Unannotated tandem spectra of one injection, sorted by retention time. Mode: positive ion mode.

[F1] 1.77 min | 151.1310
(135.104,999); (151.130,449); (134.098,439); (136.105,185); (109.004,114); (132.004,111); (110.972,96); (110.006,92); (120.077,84); (107.072,76); (128.981,61); (148.113,50); (124.125,49); (132.119,39)

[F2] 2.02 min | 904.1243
(644.010,999); (645.003,395); (283.100,269); (330.971,109); (477.549,103); (751.817,101); (795.612,99); (509.399,98); (660.019,82); (355.069,81); (457.166,81); (284.114,79); (447.027,79); (644.926,71); (609.133,67); (779.032,67); (646.009,64); (765.510,64)

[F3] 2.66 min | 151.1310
(135.103,999); (134.096,486); (151.130,284); (136.106,280); (120.079,134); (145.982,86); (132.000,74); (107.072,70); (110.970,70); (132.988,64); (149.057,59); (149.117,56); (105.072,54); (104.008,51); (93.069,50)

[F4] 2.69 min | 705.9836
(644.009,999); (705.981,603); (602.011,312); (503.916,268); (520.014,215); (603.024,211); (453.989,188); (515.958,188); (352.180,174); (645.004,164); (685.967,161); (500.923,158); (660.055,154); (494.795,151); (393.932,148); (540.008,148); (622.024,148); (689.986,141)

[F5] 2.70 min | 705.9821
(644.010,999); (705.977,350); (383.858,136); (587.843,136); (602.021,131); (393.304,127); (474.944,125); (606.856,125); (476.168,123); (121.990,114); (583.018,114); (603.043,114); (434.792,110); (469.947,105); (566.714,101); (645.016,99); (665.979,99); (330.935,96)

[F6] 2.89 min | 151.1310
(135.104,999); (151.131,707); (134.096,463); (136.109,290); (132.002,256); (120.082,236); (122.091,130); (149.122,100); (116.933,93); (149.015,83); (148.989,73); (106.064,61); (127.964,55); (134.955,53)

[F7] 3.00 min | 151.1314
(135.104,999); (134.098,380); (120.080,370); (151.132,310); (136.107,228); (132.002,144); (98.966,123); (122.094,123); (134.990,119); (110.037,115); (134.002,115); (141.016,115); (113.959,113); (118.065,113); (133.022,113); (110.012,109); (122.056,107); (110.973,105)

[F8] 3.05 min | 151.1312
(135.104,999); (136.108,449); (151.131,423); (134.099,376); (132.004,254); (120.081,227); (106.066,88); (137.109,86); (117.065,80); (149.059,80); (122.101,74); (115.051,66); (59.999,64); (149.115,64); (118.878,63)

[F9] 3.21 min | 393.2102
(393.207,999); (391.148,67); (338.999,55); (351.017,55); (360.003,50); (159.062,49); (295.864,49); (348.006,49); (143.116,49); (338.970,49); (356.011,49); (376.184,49); (369.012,47); (349.000,46); (149.015,45); (207.947,45); (340.657,45); (211.144,44)

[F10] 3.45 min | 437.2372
(437.235,999); (238.987,169); (258.978,133); (333.103,133); (273.051,131); (307.967,127); (302.934,122); (417.484,118); (255.117,113); (143.082,111); (255.171,111); (313.210,109); (204.998,104); (228.973,104); (287.949,104); (281.124,98); (317.090,98); (142.004,93)

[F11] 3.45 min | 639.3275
(602.017,999); (639.328,602); (619.007,529); (591.541,500); (617.661,470); (621.510,470); (623.138,463); (411.153,455); (419.932,448); (497.259,448); (476.003,433); (462.877,411); (517.983,411); (258.146,382); (268.946,382); (520.881,382); (241.127,375); (495.242,375)

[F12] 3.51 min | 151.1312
(135.105,999); (134.096,588); (120.080,144); (151.133,135); (136.107,100); (46.977,69); (126.062,68); (106.064,65); (132.004,62); (128.990,54); (104.052,53); (132.060,53); (148.108,50); (133.086,47); (110.006,46); (122.085,44)

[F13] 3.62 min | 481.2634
(481.262,999); (340.195,54); (334.023,52); (255.989,47); (174.127,47); (218.916,45); (279.824,43); (115.034,41); (189.094,41); (478.973,41); (330.179,40); (442.176,40); (443.936,38); (199.100,38); (107.972,36); (132.921,36); (418.005,36); (167.075,34)

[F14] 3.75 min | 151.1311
(135.104,999); (134.097,204); (151.130,204); (120.081,93); (132.002,84); (136.104,60); (110.004,58); (121.089,53); (122.034,53); (148.106,51); (149.084,51); (90.022,42); (107.066,35); (128.020,33); (136.850,32)

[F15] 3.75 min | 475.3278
(475.322,999); (452.550,185); (371.873,137); (146.970,121); (181.000,119); (348.092,119); (442.101,111); (169.015,109); (387.054,106); (411.968,106); (267.115,102); (188.941,100); (301.087,100); (431.181,99); (342.058,97); (403.229,97); (256.913,95); (145.015,93)

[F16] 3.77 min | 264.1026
(264.102,999); (245.129,380); (150.025,344); (128.986,307); (160.118,303); (181.957,294); (109.079,289); (190.054,285); (191.056,285); (163.048,271); (153.066,262); (247.245,258); (200.992,253); (207.800,249); (238.047,244); (220.934,240); (200.073,235); (213.081,235)

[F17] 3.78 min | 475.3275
(475.323,999); (453.058,183); (302.169,143); (470.237,117); (155.983,105); (195.133,105); (187.151,104); (365.221,102); (377.034,102); (465.935,98); (429.014,95); (384.080,93); (439.231,93); (369.096,91); (185.125,90); (452.540,83); (234.072,78); (267.105,78)

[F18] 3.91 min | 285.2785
(167.993,999); (199.964,400); (165.986,273); (120.010,188); (197.947,143); (200.972,108); (102.000,107); (190.952,87); (256.929,87); (121.102,84); (109.015,83); (108.003,82); (214.008,82); (168.931,81); (199.991,79); (139.976,74); (135.010,73); (161.122,69)

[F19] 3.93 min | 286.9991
(167.993,999); (120.010,292); (199.965,152); (169.002,145); (200.966,144); (197.950,143); (169.993,141); (285.276,133); (95.084,95); (168.980,92); (201.963,90); (225.038,90); (134.948,89); (135.015,89); (229.967,89); (150.914,86); (165.983,86); (221.971,86)

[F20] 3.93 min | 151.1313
(135.104,999); (134.095,605); (151.130,266); (132.004,209); (136.106,197); (120.081,118); (119.067,66); (116.933,65); (107.128,53); (128.022,47); (134.940,47); (107.060,45)

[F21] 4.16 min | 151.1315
(135.103,999); (151.131,193); (134.095,169); (120.080,95); (136.106,75); (132.002,50); (149.110,50); (121.082,48); (110.058,43); (136.146,36); (137.074,32)

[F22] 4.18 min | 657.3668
(657.365,999); (602.030,85); (622.994,66); (334.977,65); (352.024,65); (561.925,64); (435.801,60); (618.334,60); (339.974,57); (402.167,56); (205.905,54); (487.333,54); (428.882,53); (631.918,51); (247.101,47); (447.970,45); (536.314,45); (418.994,43)

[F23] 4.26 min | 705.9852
(644.010,999); (705.991,313); (602.028,283); (490.444,160); (483.898,139); (643.941,139); (608.991,137); (389.022,125); (223.932,120); (511.796,118); (441.064,115); (345.020,111); (281.047,104); (648.509,104); (646.013,94); (658.011,92); (622.006,90); (672.615,87)

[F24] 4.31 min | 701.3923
(644.008,999); (701.391,261); (582.759,196); (351.039,175); (360.955,168); (357.745,151); (184.068,144); (525.529,140); (296.012,133); (551.603,133); (224.135,128); (628.141,123); (297.064,119); (404.994,116); (361.167,105); (556.410,105); (418.884,102); (622.026,102)

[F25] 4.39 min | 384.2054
(384.202,999); (205.135,170); (339.113,162); (191.089,154); (313.202,150); (361.011,150); (313.006,148); (129.063,135); (279.971,133); (290.104,131); (319.053,127); (315.193,123); (352.027,123); (359.022,115); (360.251,111); (181.965,109); (334.016,109); (203.111,105)

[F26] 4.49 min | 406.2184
(406.218,999); (404.215,200); (219.001,126); (214.926,116); (373.010,114); (164.980,111); (237.056,100); (395.229,100); (179.936,98); (218.098,98); (395.726,98); (217.085,92); (211.998,90); (239.104,90); (295.006,90); (363.929,90); (321.205,88); (340.900,85)

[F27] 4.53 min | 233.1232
(102.981,999); (178.062,999); (151.007,984); (158.924,925); (145.012,835); (161.056,746); (144.991,731); (192.937,701); (121.021,686); (145.965,686); (148.072,566); (154.982,343)

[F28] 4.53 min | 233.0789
(233.078,999); (130.999,280); (193.992,185); (128.941,142); (198.007,117); (101.950,113); (192.962,109); (212.950,109); (212.001,103); (156.993,101); (157.081,101); (131.966,95); (154.955,95); (190.963,95); (146.934,91); (189.034,84); (191.940,84); (179.006,76)

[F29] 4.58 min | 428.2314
(428.227,999); (425.723,193); (363.835,140); (417.728,121); (134.990,119); (177.926,119); (233.093,113); (372.161,113); (361.958,111); (340.958,109); (297.122,107); (402.990,105); (267.017,101); (97.072,100); (279.961,100); (169.017,98); (234.090,98); (249.915,98)

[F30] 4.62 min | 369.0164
(349.013,999); (326.220,897); (348.008,897); (297.981,871); (338.373,858); (318.999,845); (131.005,807); (315.656,807); (323.232,756); (327.299,743); (274.902,730); (100.971,717); (177.998,704); (247.930,692); (310.908,692); (350.014,692); (188.999,679); (328.990,679)

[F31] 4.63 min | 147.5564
(135.104,999); (134.095,210); (106.004,183); (94.080,120); (106.910,103); (130.971,103); (124.012,101); (134.987,70); (135.029,39)

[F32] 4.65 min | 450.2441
(450.241,999); (341.234,196); (302.000,157); (193.988,139); (427.025,139); (439.761,139); (267.945,133); (391.838,133); (358.856,126); (410.943,122); (293.299,118); (445.363,118); (427.091,115); (241.919,111); (339.212,111); (138.012,102); (402.135,102); (406.879,100)

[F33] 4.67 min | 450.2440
(450.244,999); (341.232,120); (232.124,105); (254.142,88); (283.110,86); (439.690,86); (229.146,85); (164.929,81); (336.187,81); (396.912,80); (375.958,78); (259.084,74); (320.961,74); (268.943,72); (439.252,72); (134.997,71); (137.123,71); (281.912,68)

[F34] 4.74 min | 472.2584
(472.253,999); (469.249,259); (144.074,146); (262.131,140); (159.098,134); (246.979,134); (398.460,134); (174.992,128); (469.743,126); (188.100,124); (426.524,124); (350.074,120); (441.135,118); (313.200,115); (470.250,113); (206.906,111); (374.137,111); (136.076,109)

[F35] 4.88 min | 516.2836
(516.281,999); (264.976,166); (446.493,166); (210.125,159); (505.781,157); (285.005,152); (155.913,150); (370.960,150); (166.094,148); (315.660,145); (435.506,145); (366.047,143); (335.130,134); (513.786,134); (204.070,131); (221.133,131); (468.400,131); (392.066,129)

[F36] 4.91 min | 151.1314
(135.104,999); (136.110,270); (134.096,244); (151.130,223); (132.003,101); (121.084,100); (149.113,98); (110.977,91); (129.040,54); (94.080,52); (128.018,51); (120.079,50); (147.105,45); (129.017,44); (148.123,42); (122.095,39); (106.066,37); (124.989,37)

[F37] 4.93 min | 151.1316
(135.104,999); (134.095,280); (151.132,257); (136.108,81); (120.079,66); (116.976,51); (106.067,42); (120.053,34); (123.008,34); (149.113,34); (129.022,33); (114.970,33); (132.003,31)

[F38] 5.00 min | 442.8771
(273.889,999); (275.888,626); (108.904,492); (291.903,424); (106.904,339); (274.892,242); (316.884,168); (293.899,162); (230.085,153); (279.997,137); (156.084,128); (213.962,123); (440.880,123); (127.058,121); (184.065,121); (231.903,121); (315.151,121); (411.060,117)

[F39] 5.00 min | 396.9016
(396.898,999); (247.927,803); (257.920,439); (115.956,353); (131.004,305); (249.923,246); (363.049,173); (189.947,171); (259.916,168); (377.021,159); (316.966,157); (329.962,155); (172.027,146); (227.010,146); (334.995,141); (326.979,139); (338.992,139); (355.933,139)

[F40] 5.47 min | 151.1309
(135.104,999); (134.096,534); (151.133,197); (136.106,167); (120.079,145); (106.066,100); (132.004,76); (91.055,49); (104.045,47); (148.048,47); (88.981,44); (107.072,42); (109.088,39); (149.120,39); (62.992,34); (94.066,32)

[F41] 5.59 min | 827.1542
(781.141,999); (614.158,769); (827.156,676); (782.145,509); (616.167,427); (615.160,340); (612.157,185); (734.146,160); (783.140,148); (825.142,115); (633.129,112); (555.141,110); (617.184,108); (722.123,103); (556.137,102); (613.190,97); (646.119,95); (734.441,95)

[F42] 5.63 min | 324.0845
(157.097,999); (324.087,186); (237.015,175); (285.282,160); (169.002,137); (253.987,126); (139.113,124); (282.053,122); (113.071,116); (158.100,116); (201.156,116); (177.120,114); (194.015,110); (322.266,95); (287.234,93); (114.053,91); (199.055,91); (192.934,89)

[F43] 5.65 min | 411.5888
(391.076,999); (400.081,419); (392.078,226); (166.985,152); (401.080,126); (269.070,117); (278.075,113); (249.075,97); (248.063,90); (255.074,85); (276.078,80); (241.057,62); (256.079,57); (257.076,48); (362.071,46); (262.067,45); (165.978,42); (242.087,38)

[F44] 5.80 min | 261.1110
(261.110,999); (204.105,150); (153.088,115); (130.062,105); (201.096,102); (158.063,101); (186.086,94); (213.968,94); (201.938,91); (148.955,90); (158.088,86); (159.062,85); (237.023,83); (245.187,82); (259.145,82); (140.044,72); (200.851,66); (197.979,64)

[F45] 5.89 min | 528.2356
(375.152,999); (376.152,283); (464.177,195); (377.162,169); (166.086,144); (526.214,144); (495.513,142); (473.358,134); (152.080,124); (348.166,122); (233.117,118); (483.120,116); (357.155,112); (431.103,112); (436.013,112); (428.046,110); (247.765,108); (297.116,108)

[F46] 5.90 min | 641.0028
(641.007,999); (602.101,416); (637.328,364); (473.917,323); (298.998,318); (539.444,318); (325.064,312); (550.543,312); (597.923,312); (313.105,300); (530.147,300); (622.019,300); (294.244,294); (352.237,294); (365.139,294); (578.573,294); (603.021,294); (504.886,289)

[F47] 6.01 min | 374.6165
(167.995,999); (166.985,894); (291.117,894); (218.069,677); (245.115,612); (287.143,588); (278.830,564); (163.086,548); (225.110,548); (301.979,532); (238.105,524); (247.104,515); (313.123,515); (319.031,515); (355.130,515); (312.947,507); (241.106,492); (264.293,483)

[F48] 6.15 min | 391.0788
(391.073,999); (149.024,821); (166.983,807); (349.013,784); (165.978,659); (278.076,555); (360.004,548); (279.089,533); (297.991,511); (303.073,511); (243.072,503); (377.656,459); (311.948,451); (292.057,444); (248.068,437); (352.009,437); (373.145,437); (230.992,429)

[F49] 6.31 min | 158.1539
(158.151,999); (102.091,244); (128.952,96); (140.033,89); (115.965,87); (132.976,81); (156.142,77); (136.002,70); (113.963,67); (103.094,60); (141.963,60); (106.988,54)

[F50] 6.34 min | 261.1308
(261.132,999); (180.954,123); (152.955,117); (152.931,114); (149.008,97); (197.973,90); (217.038,88); (259.116,88); (107.964,81); (179.960,81); (143.912,77); (195.973,77); (210.986,77); (196.888,75); (162.033,73); (200.989,73); (221.032,68); (222.948,62)

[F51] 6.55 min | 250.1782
(250.177,999); (184.963,129); (170.018,126); (209.998,112); (175.113,99); (133.912,97); (216.145,91); (181.043,89); (202.961,89); (209.926,89); (159.118,88); (164.985,86); (166.943,86); (101.950,84); (191.067,84); (210.957,82); (208.165,80); (233.123,80)

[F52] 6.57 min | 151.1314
(135.104,999); (134.096,374); (151.130,290); (120.080,211); (136.105,76); (103.058,50); (118.068,40); (131.069,38); (108.986,38); (106.065,37); (109.081,36); (107.062,35); (98.972,32); (135.158,32)

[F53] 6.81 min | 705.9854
(644.008,999); (676.160,233); (184.074,220); (563.530,217); (672.017,198); (611.617,179); (131.046,175); (571.010,172); (653.171,172); (386.123,166); (619.171,163); (633.750,156); (665.153,156); (443.764,153); (509.233,153); (445.040,150); (515.933,150); (558.016,147)

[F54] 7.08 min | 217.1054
(217.104,999); (170.990,104); (190.111,89); (200.197,77); (198.180,76); (132.995,69); (124.956,66); (215.166,61)

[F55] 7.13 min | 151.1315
(135.104,999); (134.096,301); (151.130,179); (136.106,64); (132.003,42); (120.078,41); (92.062,32)

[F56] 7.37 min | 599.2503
(287.138,999); (227.117,270); (253.096,248); (288.145,212); (269.125,197); (271.103,141); (270.111,131); (482.932,125); (228.123,123); (144.077,118); (273.125,118); (254.092,113); (183.090,106); (428.376,99); (285.130,96); (341.209,96); (182.100,94); (271.138,94)

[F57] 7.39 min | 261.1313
(261.132,999); (165.036,158); (160.910,145); (238.979,140); (198.988,138); (161.130,126); (134.937,103); (173.120,103); (236.946,101); (190.916,99); (182.116,92); (230.092,90); (195.063,78); (197.084,57)

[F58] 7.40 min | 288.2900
(288.291,999); (233.026,154); (286.189,150); (154.015,145); (242.087,139); (248.156,127); (198.910,123); (221.068,116); (135.075,112); (220.997,112); (284.965,112); (225.084,108); (182.933,91); (286.287,91); (244.776,85); (217.975,79); (223.912,79); (270.273,75)

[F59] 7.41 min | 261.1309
(261.131,999); (123.964,192); (217.159,141); (197.103,130); (131.001,120); (178.913,115); (238.032,115); (157.101,113); (221.041,113); (141.956,107); (259.276,105); (180.947,102); (147.117,94); (208.139,92); (238.133,92); (256.882,92); (193.984,83); (259.113,83)

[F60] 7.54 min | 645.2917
(581.239,999); (582.241,732); (344.171,450); (613.260,442); (614.272,386); (615.264,316); (583.244,286); (549.643,256); (571.258,256); (239.114,245); (603.206,245); (524.230,238); (251.115,234); (586.865,234); (386.131,227); (593.319,227); (297.129,219); (265.131,208)

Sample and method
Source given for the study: mixed oral bacterial isolates
MS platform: maXis
Material: biofilm extract
Dataset: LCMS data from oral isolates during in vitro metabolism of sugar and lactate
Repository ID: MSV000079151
